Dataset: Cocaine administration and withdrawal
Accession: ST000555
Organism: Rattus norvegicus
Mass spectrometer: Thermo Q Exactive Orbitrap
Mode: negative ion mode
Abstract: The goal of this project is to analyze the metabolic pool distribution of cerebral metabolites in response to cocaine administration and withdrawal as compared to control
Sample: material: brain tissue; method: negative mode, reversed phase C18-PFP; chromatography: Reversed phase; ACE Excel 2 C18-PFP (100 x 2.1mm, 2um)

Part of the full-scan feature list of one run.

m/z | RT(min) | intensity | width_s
291.0 | 0.53 | 6.7e3 | 2
380.0 | 0.53 | 1.3e4 | 2
356.1 | 0.53 | 6.7e3 | 2
298.1 | 0.55 | 3.1e4 | 2
304.1 | 0.55 | 1.9e4 | 3
400.9 | 0.55 | 1.9e4 | 2
340.0 | 0.55 | 1.6e4 | 3
418.9 | 0.55 | 1.4e4 | 2
275.1 | 0.55 | 9.5e3 | 3
127.0 | 0.55 | 8.9e3 | 2
430.1 | 0.55 | 8.3e3 | 2
144.2 | 0.55 | 5.9e3 | 2
489.9 | 0.55 | 5.6e3 | 3
185.0 | 0.56 | 3.2e4 | 2
205.0 | 0.56 | 2.2e4 | 2
579.1 | 0.56 | 2.1e4 | 2
167.0 | 0.56 | 2.0e4 | 2
191.0 | 0.56 | 8.7e3 | 2
383.0 | 0.56 | 6.7e3 | 2
283.1 | 0.57 | 1.7e4 | 2
381.0 | 0.57 | 5.9e3 | 3
343.0 | 0.58 | 3.5e4 | 2
115.0 | 0.58 | 2.8e4 | 3
139.0 | 0.58 | 1.3e4 | 2
236.1 | 0.58 | 1.1e4 | 2
327.0 | 0.58 | 1.0e4 | 2
319.1 | 0.58 | 6.4e3 | 2
560.0 | 0.59 | 4.6e4 | 2
131.1 | 0.59 | 4.0e4 | 2
464.7 | 0.59 | 3.8e4 | 1
177.0 | 0.59 | 3.6e4 | 2
372.0 | 0.59 | 3.0e4 | 2
99.0 | 0.59 | 2.9e4 | 2
129.0 | 0.59 | 2.7e4 | 5
199.0 | 0.59 | 2.6e4 | 2
387.0 | 0.59 | 2.6e4 | 2
289.1 | 0.59 | 2.3e4 | 4
552.7 | 0.59 | 2.2e4 | 2
232.1 | 0.59 | 2.0e4 | 4
569.8 | 0.59 | 1.7e4 | 2
601.1 | 0.59 | 1.4e4 | 2
103.0 | 0.59 | 1.2e4 | 3
586.6 | 0.59 | 1.1e4 | 3
424.8 | 0.59 | 9.5e3 | 3
163.0 | 0.59 | 8.8e3 | 2
169.1 | 0.59 | 8.5e3 | 3
417.1 | 0.59 | 6.0e3 | 2
460.9 | 0.59 | 5.9e3 | 5
188.1 | 0.59 | 5.2e4 | 2
87.1 | 0.59 | 3.7e4 | 3
454.1 | 0.59 | 2.9e4 | 2
433.9 | 0.59 | 2.6e4 | 1
161.1 | 0.59 | 2.3e4 | 3
734.8 | 0.59 | 1.9e4 | 1
605.6 | 0.59 | 1.7e4 | 1
495.1 | 0.59 | 1.4e4 | 2
290.1 | 0.59 | 1.2e4 | 2
286.0 | 0.59 | 1.2e4 | 1
317.1 | 0.59 | 1.2e4 | 2
155.1 | 0.59 | 6.4e3 | 4
208.1 | 0.59 | 5.5e3 | 1
616.8 | 0.60 | 4.7e4 | 2
715.6 | 0.60 | 4.4e4 | 1
714.7 | 0.60 | 4.4e4 | 2
355.9 | 0.60 | 3.7e4 | 1
672.8 | 0.60 | 3.5e4 | 2
812.4 | 0.60 | 3.2e4 | 2
757.2 | 0.60 | 2.9e4 | 2
633.9 | 0.60 | 2.8e4 | 2
813.6 | 0.60 | 2.7e4 | 7
312.0 | 0.60 | 2.5e4 | 2
313.0 | 0.60 | 2.3e4 | 1
260.1 | 0.60 | 2.0e4 | 4
636.3 | 0.60 | 1.7e4 | 2
669.6 | 0.60 | 1.6e4 | 2
819.7 | 0.60 | 1.5e4 | 3
875.9 | 0.60 | 1.3e4 | 2
910.8 | 0.60 | 1.3e4 | 2
446.8 | 0.60 | 1.3e4 | 1
273.0 | 0.60 | 1.3e4 | 2
594.2 | 0.60 | 1.3e4 | 2
973.4 | 0.60 | 9.5e3 | 2
250.2 | 0.60 | 9.0e3 | 1
992.9 | 0.60 | 7.1e3 | 3
516.0 | 0.61 | 4.6e4 | 2
440.9 | 0.61 | 4.5e4 | 2
282.1 | 0.61 | 4.3e4 | 4
604.0 | 0.61 | 3.8e4 | 1
113.0 | 0.61 | 3.7e4 | 2
379.0 | 0.61 | 3.6e4 | 2
659.9 | 0.61 | 3.6e4 | 2
538.8 | 0.61 | 3.0e4 | 1
666.9 | 0.61 | 2.9e4 | 2
842.0 | 0.61 | 2.8e4 | 2
941.9 | 0.61 | 2.7e4 | 2
568.0 | 0.61 | 2.7e4 | 2
111.1 | 0.61 | 2.5e4 | 2
777.8 | 0.61 | 2.4e4 | 2
703.5 | 0.61 | 2.4e4 | 2
624.1 | 0.61 | 2.3e4 | 2
246.1 | 0.61 | 2.3e4 | 6
426.3 | 0.61 | 2.1e4 | 4
863.1 | 0.61 | 2.1e4 | 3
591.9 | 0.61 | 2.0e4 | 6
160.1 | 0.61 | 1.8e4 | 2
721.9 | 0.61 | 1.6e4 | 3
524.8 | 0.61 | 1.5e4 | 5
939.1 | 0.61 | 1.5e4 | 2
242.2 | 0.61 | 1.4e4 | 2
802.8 | 0.61 | 1.4e4 | 1
899.9 | 0.61 | 1.3e4 | 3
813.9 | 0.61 | 1.3e4 | 4
852.8 | 0.61 | 1.2e4 | 1
127.0 | 0.61 | 1.2e4 | 2
997.8 | 0.61 | 1.2e4 | 2
85.1 | 0.61 | 1.1e4 | 4
173.1 | 0.61 | 9.3e3 | 2
847.8 | 0.61 | 8.8e3 | 2
977.6 | 0.61 | 7.4e3 | 1
506.0 | 0.61 | 5.1e4 | 2
787.9 | 0.61 | 5.0e4 | 2
193.1 | 0.61 | 4.6e4 | 3
835.9 | 0.61 | 4.4e4 | 2
463.3 | 0.61 | 4.1e4 | 2
843.0 | 0.61 | 3.9e4 | 3
839.9 | 0.61 | 3.7e4 | 2
793.9 | 0.61 | 3.5e4 | 1
830.0 | 0.61 | 3.4e4 | 2
132.0 | 0.61 | 3.4e4 | 2
228.1 | 0.61 | 3.2e4 | 4
849.9 | 0.61 | 3.2e4 | 2
352.9 | 0.61 | 3.2e4 | 2
128.0 | 0.61 | 3.2e4 | 2
750.7 | 0.61 | 3.1e4 | 2
478.0 | 0.61 | 2.9e4 | 3
787.1 | 0.61 | 2.9e4 | 2
800.0 | 0.61 | 2.9e4 | 2
581.9 | 0.61 | 2.8e4 | 2
483.9 | 0.61 | 2.8e4 | 5
980.9 | 0.61 | 2.8e4 | 1
659.0 | 0.61 | 2.8e4 | 2
798.0 | 0.61 | 2.8e4 | 3
689.0 | 0.61 | 2.7e4 | 5
241.1 | 0.61 | 2.6e4 | 3
711.9 | 0.61 | 2.5e4 | 5
295.0 | 0.61 | 2.4e4 | 2
895.9 | 0.61 | 2.3e4 | 2
928.1 | 0.61 | 2.3e4 | 2
610.8 | 0.61 | 2.1e4 | 2
982.8 | 0.61 | 1.7e4 | 4
561.3 | 0.61 | 1.5e4 | 3
980.1 | 0.61 | 1.3e4 | 2
638.1 | 0.61 | 1.1e4 | 2
435.7 | 0.61 | 7.2e3 | 2
956.0 | 0.61 | 6.2e3 | 2
548.0 | 0.62 | 4.6e4 | 2
154.0 | 0.62 | 4.6e4 | 2
573.8 | 0.62 | 4.0e4 | 4
337.1 | 0.62 | 2.4e4 | 2
724.7 | 0.62 | 2.2e4 | 4
872.1 | 0.62 | 1.7e4 | 2
807.9 | 0.62 | 1.3e4 | 2
190.2 | 0.62 | 1.2e4 | 2
824.9 | 0.62 | 9.6e3 | 2
234.1 | 0.62 | 7.5e3 | 2
831.7 | 0.62 | 6.7e3 | 2
520.9 | 0.63 | 1.3e4 | 2
918.2 | 0.63 | 1.1e4 | 2
307.1 | 0.63 | 3.6e4 | 5
253.0 | 0.63 | 2.8e4 | 4
309.1 | 0.63 | 2.6e4 | 2
272.1 | 0.63 | 2.6e4 | 2
355.1 | 0.63 | 2.3e4 | 8
198.0 | 0.63 | 1.8e4 | 1
320.0 | 0.64 | 5.0e4 | 2
271.0 | 0.64 | 4.0e4 | 2
292.0 | 0.64 | 3.6e4 | 3
376.9 | 0.64 | 3.4e4 | 2
428.9 | 0.64 | 3.0e4 | 2
644.0 | 0.64 | 3.0e4 | 3
339.0 | 0.64 | 3.0e4 | 4
682.0 | 0.64 | 2.7e4 | 5
507.9 | 0.64 | 2.7e4 | 3
407.9 | 0.64 | 2.5e4 | 2
217.0 | 0.64 | 2.3e4 | 5
448.0 | 0.64 | 2.2e4 | 5
668.7 | 0.64 | 2.1e4 | 4
481.9 | 0.64 | 2.1e4 | 3
433.9 | 0.64 | 2.1e4 | 2
846.0 | 0.64 | 1.9e4 | 3
810.9 | 0.64 | 1.9e4 | 4
752.1 | 0.64 | 1.9e4 | 3
925.0 | 0.64 | 1.8e4 | 4
493.0 | 0.64 | 1.8e4 | 4
415.1 | 0.64 | 1.8e4 | 1
775.0 | 0.64 | 1.8e4 | 2
626.8 | 0.64 | 1.8e4 | 4
896.9 | 0.64 | 1.8e4 | 4
640.8 | 0.64 | 1.4e4 | 4
313.9 | 0.64 | 4.3e4 | 2
